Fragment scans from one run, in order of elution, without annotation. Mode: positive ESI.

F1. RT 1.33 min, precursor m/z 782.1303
mz,intensity
623.035,2
622.030,21
162.112,2
161.106,27
145.083,11
144.079,100
143.071,4

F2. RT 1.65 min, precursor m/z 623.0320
mz,intensity
623.032,100
558.017,31
541.007,10
540.006,96
478.986,5
477.988,38
475.994,17
455.986,17
415.970,10
413.977,11
393.971,18
353.956,6
351.961,6
331.954,7

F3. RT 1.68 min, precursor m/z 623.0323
mz,intensity
623.032,100
558.014,30
541.008,10
540.005,92
477.987,34
475.993,24
457.985,8
455.986,14
415.972,10
413.977,13
393.969,20
351.958,6
331.953,8
287.947,5

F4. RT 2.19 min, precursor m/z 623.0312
mz,intensity
623.032,100
558.018,28
541.013,11
540.005,91
478.985,5
477.988,45
475.992,20
457.984,5
455.984,18
415.970,12
413.974,11
393.968,17
351.961,7
331.951,8

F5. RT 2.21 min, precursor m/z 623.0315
mz,intensity
623.033,100
558.015,23
541.010,8
540.005,85
477.989,27
475.994,15
457.985,4
455.988,12
415.973,13
413.976,9
393.968,17
351.960,6
331.950,4
289.943,4

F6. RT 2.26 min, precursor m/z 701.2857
mz,intensity
701.284,100
698.281,4
644.003,19
558.019,4
521.221,4

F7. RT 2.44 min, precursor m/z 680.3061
mz,intensity
243.118,9
221.103,6
203.094,6
185.080,15
183.085,8
167.069,11
161.078,30
143.069,100
128.040,5
119.071,10
101.056,18
97.030,11
87.045,9
85.027,12

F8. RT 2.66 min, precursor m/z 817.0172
mz,intensity
424.997,2
422.999,20
422.005,10
421.000,100
420.006,14
419.003,100
417.996,3
416.992,4
326.984,2
238.983,4
221.020,5
163.014,4

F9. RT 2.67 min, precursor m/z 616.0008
mz,intensity
422.998,32
418.989,54
417.995,100
417.492,32
416.991,76
415.995,45
327.982,38
326.982,63
325.985,29
318.003,48
316.999,45
308.998,41
226.991,33
163.015,52

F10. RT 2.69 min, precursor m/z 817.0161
mz,intensity
424.008,2
422.997,20
422.002,15
421.001,93
420.007,16
419.003,100
417.992,3
416.990,5
326.984,4
318.001,3
240.979,2
238.982,5
221.018,4
163.015,2

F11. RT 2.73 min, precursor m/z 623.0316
mz,intensity
623.031,100
558.016,26
541.000,6
540.006,94
477.990,30
475.994,21
455.986,11
415.972,13
413.975,11
393.969,15
351.961,8
333.947,5
331.951,7
289.945,4

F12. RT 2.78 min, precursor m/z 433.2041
mz,intensity
433.206,100
348.155,4
292.095,5
266.112,5
208.147,4
187.103,5
156.074,4
153.055,4
131.086,4
130.087,4
130.069,4
121.083,5
120.079,6
86.093,10

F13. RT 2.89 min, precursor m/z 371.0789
mz,intensity
259.052,6
242.042,8
241.038,67
224.028,14
223.027,100
206.019,9
205.017,98
188.010,4
187.005,55
129.065,7
120.079,8
86.096,15
84.041,5
83.060,4

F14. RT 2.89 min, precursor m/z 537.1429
mz,intensity
390.094,3
389.090,20
373.083,3
372.081,6
371.078,38
353.068,2
259.047,14
242.042,8
241.037,100
224.032,14
223.026,99
206.022,10
205.016,78
187.005,7

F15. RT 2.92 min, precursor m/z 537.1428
mz,intensity
390.093,4
389.088,16
372.084,5
371.078,35
259.048,13
243.041,2
242.040,8
241.037,96
225.030,2
224.030,12
223.026,100
206.019,8
205.016,76
187.005,12

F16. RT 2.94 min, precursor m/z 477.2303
mz,intensity
477.230,100
418.158,1
223.031,1
221.081,15
213.091,1
205.016,1
182.079,1
177.055,2
173.128,1
145.030,1
136.073,1
127.084,1
124.074,1
120.080,2

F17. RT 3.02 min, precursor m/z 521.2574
mz,intensity
521.255,100
432.070,6
392.172,6
325.998,6
276.133,7
245.109,6
201.122,8
156.072,8
143.112,8
136.076,9
129.101,8
120.077,10
86.095,6
70.063,13

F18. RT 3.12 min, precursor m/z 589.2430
mz,intensity
543.237,11
522.262,38
521.255,100
413.208,8
409.145,8
244.126,17
229.154,13
215.139,11
201.119,8
136.072,8
120.079,13
86.094,14
71.067,9
70.066,8

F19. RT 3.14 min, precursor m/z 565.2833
mz,intensity
565.284,100
420.136,4
400.151,5
343.136,3
337.101,3
290.144,3
229.152,6
228.180,4
216.064,3
175.038,4
147.111,3
120.080,7
110.071,4
70.065,3

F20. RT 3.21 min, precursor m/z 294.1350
mz,intensity
292.166,44
251.080,100
233.067,43
229.041,85
228.092,50
225.087,49
211.027,70
189.048,91
166.054,59
161.056,45
139.051,55
110.069,42
91.052,59
84.959,43

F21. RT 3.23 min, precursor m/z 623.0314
mz,intensity
623.033,100
558.017,26
541.011,8
540.005,80
485.057,6
477.989,24
475.993,13
455.990,17
415.970,9
413.976,9
393.970,19
351.959,7
331.953,6
243.133,4

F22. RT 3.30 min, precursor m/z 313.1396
mz,intensity
313.140,100
291.126,59
277.094,23
269.114,33
260.110,9
238.096,11
233.069,17
225.089,17
207.050,11
189.040,8
183.077,15
161.063,19
160.055,11
147.046,8

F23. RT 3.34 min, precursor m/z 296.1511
mz,intensity
294.149,67
235.079,31
233.065,69
230.087,35
211.119,31
211.028,34
207.052,41
180.106,47
166.995,26
158.929,30
120.079,76
86.095,100
84.959,38
84.081,52

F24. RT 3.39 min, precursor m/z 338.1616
mz,intensity
338.161,100
336.157,10
335.656,24
331.171,6
314.141,7
277.095,6
234.075,5
183.076,4
180.100,6
166.084,5
133.086,6
124.078,6
100.046,5
99.041,4

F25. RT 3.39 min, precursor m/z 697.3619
mz,intensity
697.361,100
677.650,1
675.320,1
572.703,1
538.169,1
513.176,1
485.155,1
410.192,1
247.141,1
228.135,2
217.080,2
210.122,2
197.122,2
187.157,1

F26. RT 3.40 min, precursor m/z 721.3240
mz,intensity
719.375,3
681.193,4
655.338,10
654.341,43
653.334,100
626.294,3
554.492,3
533.239,4
392.033,3
371.134,3
346.135,4
133.082,4
120.047,3
116.067,4

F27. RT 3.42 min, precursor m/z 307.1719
mz,intensity
305.151,9
257.117,8
189.051,16
182.082,9
180.100,8
166.085,29
165.069,11
164.070,100
152.068,16
138.089,50
136.073,46
133.085,12
124.074,47
89.059,16

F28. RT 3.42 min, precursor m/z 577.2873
mz,intensity
577.291,11
454.199,3
453.206,26
452.200,100
450.149,2
435.193,8
434.194,16
416.186,4
374.168,2
373.157,4
362.171,13
276.114,4
180.100,3
120.078,3

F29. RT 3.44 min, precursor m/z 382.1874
mz,intensity
382.189,100
380.182,4
379.681,4
379.178,7
360.652,3
349.184,4
313.202,3
235.118,3
133.081,4
124.071,3
121.082,7
120.081,7
107.047,4
89.060,4

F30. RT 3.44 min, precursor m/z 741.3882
mz,intensity
741.388,100
739.303,1
719.348,2
677.797,1
622.037,1
594.205,1
357.173,1
344.133,1
329.158,1
303.166,1
279.133,1
180.100,1
143.082,1
134.093,1

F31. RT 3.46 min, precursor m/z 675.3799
mz,intensity
675.379,11
305.156,11
199.095,17
177.109,29
175.095,10
173.080,12
155.069,44
133.085,100
131.070,10
129.053,9
111.042,14
99.042,22
89.058,64
87.042,19

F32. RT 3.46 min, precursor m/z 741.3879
mz,intensity
741.390,100
738.224,2
726.291,2
719.334,2
567.675,2
535.186,2
518.383,3
385.197,2
310.099,2
229.160,2
209.094,2
136.084,2
133.065,2

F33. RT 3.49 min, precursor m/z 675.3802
mz,intensity
673.339,100
672.362,10
465.559,6
393.131,7
359.162,8
303.172,8
261.134,7
227.174,7
215.140,11
203.106,7
183.081,6
182.080,15
133.085,18
89.058,11

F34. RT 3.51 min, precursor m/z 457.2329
mz,intensity
457.233,100
455.226,7
454.726,20
454.223,29
401.157,21
333.104,2
332.100,6
222.083,6
221.080,93
137.057,5
133.083,3
120.082,3
89.059,4
86.095,3

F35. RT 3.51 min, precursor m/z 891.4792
mz,intensity
891.479,100
793.153,1
764.241,1
754.511,2
752.255,1
730.345,1
607.366,1
470.097,1
355.242,2
338.053,2
133.085,3

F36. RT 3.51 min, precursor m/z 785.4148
mz,intensity
785.414,100
744.374,1
743.367,1
735.400,1
698.996,1
605.651,1
557.295,1
510.229,2
371.070,1
227.104,1
187.143,2
182.080,1
173.083,1
164.066,1

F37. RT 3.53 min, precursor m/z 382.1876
mz,intensity
382.188,100
380.181,3
379.681,7
379.180,1
375.198,1
357.668,1
349.181,1
347.163,1
331.170,1
305.157,1
303.142,1
133.084,2
99.042,2
89.057,1

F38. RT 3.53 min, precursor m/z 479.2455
mz,intensity
479.246,100
477.238,6
476.740,22
476.238,29
349.178,2
303.168,2
287.145,2
265.152,2
215.137,2
187.141,2
180.101,2
133.084,6
124.075,2
89.058,4

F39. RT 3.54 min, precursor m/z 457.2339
mz,intensity
457.231,24
454.728,3
454.227,8
401.160,25
222.082,4
221.080,100
187.143,3
177.111,5
155.070,4
137.058,7
133.085,11
120.078,4
95.047,4
89.059,8

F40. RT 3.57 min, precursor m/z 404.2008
mz,intensity
404.201,100
402.194,2
401.694,4
401.191,3
393.208,1
391.192,1
379.686,1
349.183,1
347.164,1
331.172,1
305.158,1
133.085,1
99.043,1
89.059,2

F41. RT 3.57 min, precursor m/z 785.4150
mz,intensity
785.414,100

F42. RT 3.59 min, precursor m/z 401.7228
mz,intensity
393.207,42
391.192,46
379.684,36
379.180,67
375.195,46
349.181,46
347.167,59
305.157,45
282.122,36
133.084,78
111.043,44
99.043,52
89.058,100
69.031,35

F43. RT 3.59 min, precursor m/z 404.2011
mz,intensity
404.201,100
402.194,2
401.692,6
401.192,3
393.208,1
391.191,1
349.184,1
347.164,1
331.172,1
305.154,1
303.142,1
133.084,1
99.043,1
89.059,2

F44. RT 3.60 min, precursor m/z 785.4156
mz,intensity
785.415,100
460.212,1
459.209,2
133.084,1

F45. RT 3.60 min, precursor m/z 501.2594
mz,intensity
501.258,100
499.753,1
499.253,6
498.750,12
498.251,20
349.184,1
305.153,1
261.131,1
217.104,2
215.137,1
177.109,2
133.084,3
89.058,2
87.043,1

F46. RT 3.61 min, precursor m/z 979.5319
mz,intensity
979.528,100
976.571,1
976.401,1
975.570,1
963.579,1
958.554,1
883.275,1
558.312,1
498.258,1
287.144,1
133.082,1

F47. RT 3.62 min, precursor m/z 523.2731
mz,intensity
523.272,100
521.764,2
521.265,5
520.764,8
520.264,16
498.250,1
349.182,1
331.174,1
287.151,1
283.174,1
217.103,1
177.112,1
133.084,5
89.059,2

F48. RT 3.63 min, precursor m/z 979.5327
mz,intensity
979.530,100
975.502,2
911.274,2
305.079,2

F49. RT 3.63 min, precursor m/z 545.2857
mz,intensity
545.285,100
543.778,1
543.278,4
542.776,8
542.276,13
437.234,1
393.208,1
349.185,1
305.155,1
261.129,1
217.104,1
177.109,1
133.085,2
89.058,1

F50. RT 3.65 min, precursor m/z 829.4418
mz,intensity
829.442,100
808.455,1
177.110,1
133.084,1
89.058,1

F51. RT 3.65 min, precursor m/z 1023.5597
mz,intensity
1023.558,100
1021.347,1
685.277,1
457.269,1
375.202,1
288.154,1
287.143,1
243.121,1
177.111,1
167.113,1
133.085,1

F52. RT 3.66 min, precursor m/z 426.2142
mz,intensity
426.214,100
424.207,2
423.707,5
423.204,6
391.191,1
375.197,1
349.183,1
347.166,1
305.156,1
304.122,1
180.102,5
133.083,1
99.043,1
89.058,2

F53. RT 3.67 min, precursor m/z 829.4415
mz,intensity
829.442,100
827.320,1
545.289,1
539.233,1
325.196,1
205.129,1
178.115,1
133.084,1
89.056,1

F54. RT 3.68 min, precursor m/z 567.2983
mz,intensity
567.299,100
565.792,2
565.289,4
564.791,8
564.290,14
481.262,1
437.239,1
393.208,1
305.156,2
287.147,1
261.129,2
217.102,1
133.085,4
89.058,2

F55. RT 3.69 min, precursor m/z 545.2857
mz,intensity
545.286,100
543.781,1
543.279,4
542.778,10
542.277,16
437.236,1
393.208,1
349.183,1
305.155,1
261.130,1
217.102,1
177.111,1
133.085,3
89.058,3

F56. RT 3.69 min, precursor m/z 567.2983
mz,intensity
567.299,100
565.292,6
564.792,10
564.289,15
437.236,2
393.209,2
349.181,1
305.156,1
261.129,1
243.120,1
217.105,1
177.109,1
133.084,3
89.058,2

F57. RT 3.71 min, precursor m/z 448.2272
mz,intensity
448.227,100
446.220,2
445.721,4
445.219,4
437.233,1
424.208,1
423.170,1
405.159,1
377.162,1
359.151,2
341.141,1
133.085,1
99.043,1
89.058,2

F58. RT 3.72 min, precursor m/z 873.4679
mz,intensity
873.469,100
871.308,1
870.522,1
869.526,1
853.493,1
622.024,1
586.304,1
564.793,1
564.286,1
303.164,1
180.105,1
177.111,1
133.083,1
99.042,1

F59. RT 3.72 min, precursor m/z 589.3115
mz,intensity
589.312,100
587.808,2
587.305,6
586.804,11
586.304,16
481.262,1
437.237,1
393.210,2
349.182,1
305.158,2
261.129,1
177.113,1
133.085,2
89.058,1

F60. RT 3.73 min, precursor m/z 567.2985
mz,intensity
567.299,100
565.792,1
565.292,5
564.793,9
564.290,16
437.236,1
393.209,1
349.184,1
305.157,1
261.131,1
217.104,1
177.111,1
133.085,3
89.059,3

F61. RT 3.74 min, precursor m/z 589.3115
mz,intensity
589.312,100
587.806,2
587.304,5
586.804,11
586.303,17
481.261,1
437.239,1
393.212,1
349.183,1
305.158,1
261.129,1
177.112,2
133.085,5
89.058,3

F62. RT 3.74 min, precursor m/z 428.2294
mz,intensity
428.230,100
426.716,5
426.215,13
425.723,7
425.224,7
369.156,1
305.098,2
304.092,18
286.082,2
177.112,2
144.075,2
133.084,3
120.079,1
89.059,4

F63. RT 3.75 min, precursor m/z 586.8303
mz,intensity
578.813,14
578.322,15
437.236,23
393.208,26
349.183,13
331.172,13
305.154,21
287.148,21
283.175,17
261.132,22
243.123,12
177.111,52
133.084,100
89.058,76

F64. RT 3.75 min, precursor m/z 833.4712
mz,intensity
833.475,100
831.448,3
830.443,10
830.281,2
829.442,9
597.228,2
589.301,1
567.794,3
564.289,2
559.200,2
459.213,2
215.137,1
177.112,2
86.096,2

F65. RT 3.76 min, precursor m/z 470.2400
mz,intensity
470.240,100
468.233,2
467.732,2
467.231,7
437.233,1
435.217,1
349.181,1
347.170,2
182.091,1
133.084,2
89.058,1

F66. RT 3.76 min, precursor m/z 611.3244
mz,intensity
611.325,100
609.820,2
609.318,6
608.818,10
608.315,21
600.333,1
437.235,1
393.208,1
305.157,1
261.133,1
217.104,1
177.111,1
133.084,3
89.058,2

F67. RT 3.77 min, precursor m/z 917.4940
mz,intensity
917.495,100
915.515,1
915.334,1
913.535,1
764.862,1
608.825,1
589.819,1
586.304,1
212.103,1
180.100,1
177.114,1
133.085,1
89.059,1
87.042,1

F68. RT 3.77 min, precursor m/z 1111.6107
mz,intensity
1111.616,100
1107.671,3
1091.397,3
662.162,3
608.330,3
589.298,3
319.176,3
133.085,3

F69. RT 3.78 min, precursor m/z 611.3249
mz,intensity
611.324,100
609.816,2
609.316,7
608.818,11
608.316,19
600.330,1
393.209,1
349.185,1
287.147,1
239.148,1
221.136,1
177.111,3
133.084,6
89.058,4

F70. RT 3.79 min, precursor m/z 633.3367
mz,intensity
633.338,100
631.828,3
631.330,7
630.833,11
630.329,19
622.344,1
481.263,1
437.237,1
393.209,1
349.181,1
305.157,2
177.111,1
133.085,3
89.058,2

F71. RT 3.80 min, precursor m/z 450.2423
mz,intensity
450.243,100
448.728,9
448.229,23
447.734,5
447.233,8
433.205,3
375.123,2
221.138,1
188.102,1
177.111,2
166.089,1
144.076,3
133.084,2
89.058,2

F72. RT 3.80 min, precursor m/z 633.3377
mz,intensity
633.338,100
631.832,2
631.331,5
630.832,11
630.330,17
622.845,1
622.346,1
481.262,1
437.235,1
393.210,2
305.156,1
177.111,1
133.085,3
89.058,2

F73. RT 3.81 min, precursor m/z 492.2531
mz,intensity
492.254,100
490.247,2
489.746,4
489.243,5
481.259,1
479.248,1
251.092,1
230.114,1
177.111,1
133.084,2
89.059,2
87.041,1

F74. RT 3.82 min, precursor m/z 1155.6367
mz,intensity
1155.638,100
1153.398,2
1151.385,2
1083.728,2
863.307,2
642.284,2
611.322,3
276.194,2
111.045,2

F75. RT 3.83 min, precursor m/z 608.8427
mz,intensity
600.834,23
600.334,39
481.261,21
437.234,35
393.210,23
349.183,20
305.157,18
287.148,16
261.130,25
217.104,19
199.095,16
177.110,41
133.085,100
89.058,60

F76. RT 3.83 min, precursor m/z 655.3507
mz,intensity
655.351,100
653.845,2
653.342,8
652.845,13
652.343,18
644.857,2
644.362,2
481.261,2
437.234,1
349.182,2
305.157,1
177.110,2
133.085,3
89.059,2

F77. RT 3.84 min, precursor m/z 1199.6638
mz,intensity
1199.665,100
1195.723,1
1080.425,1
967.706,1
331.174,1
205.103,1
177.111,1

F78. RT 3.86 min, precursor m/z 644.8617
mz,intensity
619.807,30
619.308,54
611.829,33
611.325,67
481.259,31
437.237,38
393.210,41
349.183,25
305.156,32
261.129,33
217.103,24
177.110,29
133.084,100
89.058,68

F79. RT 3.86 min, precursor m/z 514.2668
mz,intensity
514.267,100
512.255,1
511.757,2
511.257,5
479.249,1
393.211,1
387.208,1
311.169,1
229.152,2
177.107,1
166.086,1
133.086,2
111.043,1
89.057,1

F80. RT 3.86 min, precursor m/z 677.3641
mz,intensity
677.364,100
675.856,3
675.357,8
674.859,14
674.356,20
666.369,2
481.259,2
437.238,3
393.208,3
349.179,2
261.129,2
177.111,2
133.084,4
89.058,2

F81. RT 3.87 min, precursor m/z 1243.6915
mz,intensity
1243.689,100
1239.733,3
1223.701,1
633.338,1
177.110,1

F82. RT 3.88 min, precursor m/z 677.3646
mz,intensity
677.364,100
675.859,2
675.356,7
674.859,13
674.355,18
666.875,2
666.370,3
481.262,1
349.183,2
305.157,2
261.129,2
177.110,2
133.085,5
89.058,3

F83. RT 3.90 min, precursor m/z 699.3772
mz,intensity
699.377,100
697.872,3
697.370,8
696.872,14
696.371,18
688.892,2
688.387,2
393.210,2
349.182,3
305.158,2
261.131,2
177.111,2
133.084,4
89.058,2

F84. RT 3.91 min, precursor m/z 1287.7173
mz,intensity
1287.718,100
1283.752,3
1282.753,1
333.058,1
303.166,2

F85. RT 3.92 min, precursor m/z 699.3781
mz,intensity
699.378,100
697.873,3
697.370,6
696.872,12
696.369,16
688.887,1
688.386,3
481.260,2
437.237,1
393.209,1
305.156,2
177.110,5
133.084,7
89.059,4

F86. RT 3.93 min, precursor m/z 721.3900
mz,intensity
721.391,100
719.885,4
719.385,9
718.886,15
718.383,14
710.902,3
710.398,3
437.232,2
393.211,2
349.184,2
305.157,2
177.112,3
133.084,3
89.058,2

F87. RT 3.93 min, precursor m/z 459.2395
mz,intensity
459.237,97
457.233,100
456.229,3
448.226,7
437.236,13
414.296,4
393.209,8
349.183,4
305.155,7
287.152,3
261.131,6
133.085,7
124.075,5
89.058,8

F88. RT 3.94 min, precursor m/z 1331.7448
mz,intensity
1331.741,100
1329.770,1
1328.813,2
341.147,1

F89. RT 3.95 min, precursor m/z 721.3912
mz,intensity
721.390,100
719.884,3
719.385,7
718.887,12
718.381,15
710.898,2
710.398,3
481.263,2
437.232,2
393.210,2
305.155,2
177.110,3
133.084,6
89.058,3

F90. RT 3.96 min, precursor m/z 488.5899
mz,intensity
488.590,100
486.919,36
486.583,47
481.264,6
477.227,4
437.233,5
393.206,11
361.140,4
345.144,8
325.152,5
261.129,5
180.101,4
133.085,14
89.059,11

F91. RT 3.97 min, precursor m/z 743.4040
mz,intensity
743.405,100
741.894,4
741.401,8
740.901,14
740.396,14
732.912,2
732.415,3
481.259,1
437.234,2
393.209,2
349.183,2
177.110,4
133.084,5
89.058,2

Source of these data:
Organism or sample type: Homo sapiens
MS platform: maXis
Preparation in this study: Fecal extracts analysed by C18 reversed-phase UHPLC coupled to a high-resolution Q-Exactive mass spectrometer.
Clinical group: ulcerative colitis
Material: feces
Title: IBD Severity Part 2 Human Samples
